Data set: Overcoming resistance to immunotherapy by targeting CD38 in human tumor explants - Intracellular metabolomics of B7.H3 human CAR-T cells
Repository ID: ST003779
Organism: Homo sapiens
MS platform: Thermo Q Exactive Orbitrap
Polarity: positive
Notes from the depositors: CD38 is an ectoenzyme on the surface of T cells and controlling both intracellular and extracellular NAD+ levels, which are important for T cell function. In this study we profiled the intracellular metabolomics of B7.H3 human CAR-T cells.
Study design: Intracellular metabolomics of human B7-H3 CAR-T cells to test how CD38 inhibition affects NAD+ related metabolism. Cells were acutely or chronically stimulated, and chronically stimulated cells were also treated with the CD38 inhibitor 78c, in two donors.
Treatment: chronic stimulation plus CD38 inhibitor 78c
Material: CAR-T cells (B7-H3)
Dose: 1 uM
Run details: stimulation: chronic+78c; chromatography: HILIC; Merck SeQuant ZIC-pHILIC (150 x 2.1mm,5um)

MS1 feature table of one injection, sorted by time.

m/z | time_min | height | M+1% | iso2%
247.056 | 11.47 | 6.9e5 | - | -
269.038 | 11.47 | 2.4e5 | - | -
242.642 | 11.49 | 1.5e6 | 23 | -
236.124 | 11.49 | 1.4e6 | 9 | -
710.795 | 11.49 | 2.5e5 | - | -
277.103 | 11.53 | 1.0e6 | 17 | -
274.975 | 11.53 | 2.9e5 | - | -
766.856 | 11.55 | 3.5e5 | - | -
273.072 | 11.55 | 3.2e5 | - | -
710.509 | 11.57 | 1.1e6 | - | -
621.320 | 11.59 | 2.0e6 | - | -
621.570 | 11.59 | 1.5e6 | - | -
408.108 | 11.59 | 3.7e5 | 26 | -
621.946 | 11.59 | 3.3e5 | - | -
411.112 | 11.59 | 3.1e5 | - | -
710.366 | 11.61 | 1.9e6 | - | -
827.924 | 11.61 | 1.4e6 | 132 | -
621.195 | 11.61 | 1.4e6 | 72 | -
709.650 | 11.61 | 1.2e6 | 43 | -
827.757 | 11.61 | 6.4e5 | 71 | -
313.065 | 11.61 | 5.2e5 | - | -
993.709 | 11.61 | 2.2e5 | - | -
828.091 | 11.63 | 1.9e6 | 76 | -
621.069 | 11.63 | 6.6e5 | - | -
621.821 | 11.63 | 5.6e5 | - | -
290.146 | 11.63 | 5.3e5 | - | -
394.092 | 11.63 | 4.0e5 | 17 | -
337.136 | 11.63 | 3.0e5 | - | -
263.088 | 11.63 | 2.5e5 | - | -
304.162 | 11.65 | 6.2e5 | - | -
621.445 | 11.67 | 1.8e6 | - | -
346.089 | 11.67 | 4.0e5 | - | -
145.061 | 11.69 | 1.6e6 | - | -
993.910 | 11.73 | 2.2e5 | - | -
293.103 | 11.76 | 1.6e6 | 10 | -
128.954 | 11.76 | 5.4e5 | - | -
229.046 | 11.76 | 4.6e5 | - | -
251.028 | 11.76 | 3.7e5 | - | -
311.113 | 11.76 | 3.4e5 | - | -
205.155 | 11.76 | 2.8e5 | - | -
712.651 | 11.76 | 2.4e5 | - | -
290.099 | 11.76 | 2.2e5 | - | -
830.757 | 11.80 | 3.2e5 | - | -
146.166 | 11.82 | 4.5e5 | - | -
309.166 | 11.84 | 1.3e6 | - | -
275.088 | 11.84 | 5.9e5 | 14 | 14
212.092 | 11.84 | 2.7e5 | - | -
386.081 | 11.86 | 5.9e5 | 15 | -
712.507 | 11.88 | 3.6e5 | - | -
238.038 | 11.88 | 2.2e5 | - | -
369.055 | 11.90 | 1.2e6 | 14 | -
712.221 | 11.90 | 5.3e5 | - | -
267.119 | 11.90 | 3.5e5 | - | -
830.925 | 11.90 | 2.6e5 | - | -
613.160 | 11.92 | 1.7e6 | 28 | 11
616.164 | 11.92 | 7.5e5 | 24 | 23
712.364 | 11.92 | 4.9e5 | - | -
623.445 | 11.92 | 2.9e5 | - | -
298.188 | 11.92 | 2.5e5 | - | -
641.150 | 11.92 | 2.5e5 | - | -
329.060 | 11.92 | 2.4e5 | - | -
619.168 | 11.94 | 2.2e6 | 20 | 7
310.087 | 11.94 | 1.2e6 | - | -
277.103 | 11.94 | 3.6e5 | - | -
257.077 | 11.94 | 2.9e5 | - | -
635.143 | 11.94 | 2.4e5 | - | -
195.077 | 11.96 | 3.7e5 | 24 | -
172.024 | 11.96 | 2.4e5 | - | -
308.585 | 11.98 | 4.4e5 | 12 | -
265.067 | 11.98 | 3.2e5 | - | -
623.194 | 11.98 | 2.4e5 | 64 | -
506.944 | 11.98 | 2.3e5 | - | -
123.041 | 12.00 | 1.1e6 | 12 | -
164.067 | 12.00 | 5.6e5 | 11 | 15
322.077 | 12.00 | 4.6e5 | - | -
195.026 | 12.00 | 3.9e5 | - | -
228.196 | 12.02 | 1.1e6 | - | -
712.078 | 12.02 | 4.7e5 | - | -
265.103 | 12.02 | 3.0e5 | - | -
547.974 | 12.02 | 2.2e5 | 26 | -
484.977 | 12.04 | 9.4e5 | 11 | -
319.078 | 12.04 | 8.1e5 | 10 | -
502.004 | 12.04 | 6.6e5 | - | -
188.116 | 12.04 | 4.1e5 | 19 | -
375.225 | 12.04 | 3.4e5 | - | -
623.319 | 12.04 | 2.9e5 | - | -
164.103 | 12.06 | 8.2e5 | - | -
134.967 | 12.06 | 3.4e5 | - | -
263.088 | 12.08 | 4.4e5 | - | -
156.949 | 12.08 | 3.9e5 | - | -
444.033 | 12.10 | 3.3e5 | - | -
249.072 | 12.12 | 3.5e5 | - | -
245.077 | 12.12 | 2.4e5 | - | -
317.048 | 12.14 | 2.8e5 | - | -
201.040 | 12.19 | 3.9e5 | - | -
142.939 | 12.21 | 9.1e5 | - | -
262.888 | 12.21 | 5.6e5 | - | -
164.921 | 12.23 | 6.1e5 | - | -
364.099 | 12.23 | 4.6e5 | 13 | -
183.966 | 12.23 | 2.7e5 | - | -
215.017 | 12.27 | 1.4e6 | 7 | -
483.993 | 12.29 | 6.2e5 | 11 | -
235.093 | 12.35 | 1.8e6 | 9 | -
261.121 | 12.35 | 5.1e5 | - | -
369.250 | 12.37 | 2.2e5 | - | -
389.033 | 12.53 | 3.4e5 | - | -
357.250 | 12.53 | 2.6e5 | - | -
230.114 | 12.55 | 1.4e6 | 9 | -
70.065 | 12.55 | 3.6e5 | - | -
319.078 | 12.57 | 3.4e5 | - | -
112.051 | 12.57 | 2.6e5 | - | -
189.135 | 12.65 | 2.7e5 | - | -
144.102 | 12.73 | 1.9e6 | 7 | -
130.087 | 12.81 | 2.2e5 | - | -
309.080 | 12.97 | 1.2e6 | 9 | -
306.076 | 12.97 | 3.5e5 | - | -
744.682 | 12.97 | 3.3e5 | - | -
744.773 | 12.97 | 3.1e5 | - | -
744.864 | 12.97 | 2.9e5 | - | -
524.000 | 12.99 | 7.0e5 | 12 | -
255.098 | 12.99 | 4.5e5 | 12 | -
744.591 | 12.99 | 2.7e5 | - | -
247.094 | 13.16 | 4.8e5 | - | -
203.103 | 13.18 | 5.4e5 | - | -
247.140 | 13.18 | 2.4e5 | - | -
235.129 | 13.36 | 4.7e5 | - | -
659.827 | 13.36 | 3.1e5 | - | -
779.611 | 13.38 | 5.9e5 | - | -
715.062 | 13.38 | 3.8e5 | - | -
147.077 | 13.40 | 5.7e5 | - | -
715.145 | 13.40 | 3.1e5 | - | -
388.175 | 13.40 | 2.3e5 | - | -
714.477 | 13.46 | 6.2e5 | 162 | -
779.429 | 13.46 | 5.6e5 | - | -
159.077 | 13.46 | 2.6e5 | - | -
714.728 | 13.48 | 1.3e6 | - | -
714.978 | 13.50 | 4.8e5 | - | -
714.644 | 13.56 | 1.3e6 | - | -
779.702 | 13.56 | 5.5e5 | - | -
84.081 | 13.56 | 3.8e5 | - | -
714.393 | 13.56 | 3.7e5 | - | -
129.103 | 13.56 | 3.4e5 | - | -
169.134 | 13.56 | 2.7e5 | - | -
659.672 | 13.56 | 2.3e5 | - | -
262.140 | 13.56 | 2.1e5 | - | -
88.076 | 13.58 | 1.3e6 | - | -
154.124 | 13.58 | 1.1e6 | - | -
714.561 | 13.58 | 1.0e6 | 79 | -
779.520 | 13.58 | 6.0e5 | - | -
90.095 | 13.58 | 4.5e5 | - | -
136.100 | 13.58 | 4.3e5 | - | -
128.071 | 13.58 | 3.6e5 | - | -
187.145 | 13.58 | 3.4e5 | - | -
199.091 | 13.58 | 3.2e5 | - | -
779.884 | 13.58 | 2.9e5 | - | -
779.246 | 13.58 | 2.4e5 | - | -
154.130 | 13.58 | 2.3e5 | - | -
135.088 | 13.66 | 3.5e5 | - | -
779.793 | 13.68 | 4.2e5 | - | -
90.055 | 13.72 | 2.3e5 | - | -
344.059 | 13.74 | 8.5e5 | 11 | -
322.077 | 13.74 | 7.7e5 | 13 | -
235.093 | 13.80 | 4.5e5 | - | -
248.124 | 13.80 | 3.7e5 | - | -
857.570 | 13.82 | 2.4e5 | - | -
100.087 | 13.95 | 1.6e6 | - | -
710.222 | 13.95 | 4.3e5 | - | -
382.878 | 13.95 | 2.7e5 | - | -
138.106 | 13.97 | 4.3e5 | - | -
659.672 | 13.97 | 3.6e5 | - | -
621.319 | 13.97 | 2.6e5 | - | -
779.702 | 13.99 | 6.6e5 | - | -
157.109 | 13.99 | 3.8e5 | - | -
779.337 | 13.99 | 3.5e5 | - | -
779.246 | 13.99 | 2.3e5 | - | -
175.111 | 14.01 | 1.6e6 | - | -
177.123 | 14.01 | 8.1e5 | - | -
175.108 | 14.01 | 6.0e5 | - | -
175.181 | 14.01 | 5.0e5 | - | -
70.065 | 14.01 | 4.6e5 | - | -
710.080 | 14.01 | 4.6e5 | - | -
175.106 | 14.01 | 3.2e5 | - | -
714.393 | 14.01 | 3.0e5 | - | -
659.902 | 14.01 | 2.9e5 | - | -
175.144 | 14.01 | 2.6e5 | - | -
253.097 | 14.03 | 4.2e5 | - | -
175.132 | 14.03 | 3.2e5 | - | -
709.649 | 14.03 | 2.2e5 | - | -
197.101 | 14.05 | 9.3e5 | 13 | -
219.083 | 14.05 | 4.2e5 | - | -
114.103 | 14.07 | 2.4e5 | - | -
116.071 | 14.09 | 1.4e6 | - | -
185.119 | 14.09 | 5.4e5 | - | -
828.257 | 14.09 | 2.7e5 | - | -
175.130 | 14.11 | 6.9e5 | - | -
167.104 | 14.11 | 6.9e5 | - | -
143.040 | 14.11 | 6.8e5 | - | -
386.207 | 14.11 | 3.4e5 | - | -
83.061 | 14.13 | 1.8e6 | - | -
175.126 | 14.13 | 1.0e6 | - | -
